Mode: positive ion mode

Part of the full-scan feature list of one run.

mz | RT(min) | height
539.790 | 2.85 | 4.9e3
476.740 | 2.85 | 3.3e3
572.348 | 2.85 | 2.7e3
568.800 | 2.86 | 5.5e3
748.354 | 2.86 | 3.7e3
429.518 | 2.86 | 3.6e3
430.823 | 2.86 | 3.0e3
476.488 | 2.86 | 2.8e3
619.993 | 2.86 | 2.5e3
538.280 | 2.86 | 1.7e4
717.371 | 2.86 | 7.2e3
554.263 | 2.86 | 6.0e3
433.943 | 2.86 | 5.0e3
718.033 | 2.86 | 4.7e3
431.025 | 2.86 | 3.5e3
572.024 | 2.86 | 3.1e3
485.800 | 2.86 | 2.5e3
547.761 | 2.86 | 2.5e3
847.898 | 2.87 | 6.0e3
539.031 | 2.87 | 5.5e3
578.254 | 2.87 | 5.4e3
594.616 | 2.87 | 5.2e3
434.192 | 2.87 | 4.6e3
539.780 | 2.87 | 4.4e3
517.506 | 2.87 | 3.0e3
431.225 | 2.87 | 2.7e3
526.307 | 2.87 | 2.5e3
751.901 | 2.87 | 7.1e3
469.750 | 2.87 | 5.9e3
519.299 | 2.87 | 5.7e3
469.501 | 2.87 | 5.3e3
625.666 | 2.87 | 4.6e3
514.252 | 2.87 | 3.4e3
517.256 | 2.87 | 3.2e3
255.945 | 2.88 | 1.6e4
524.266 | 2.88 | 1.5e4
524.600 | 2.88 | 7.1e3
416.230 | 2.88 | 6.0e3
552.785 | 2.88 | 4.2e3
785.389 | 2.88 | 4.0e3
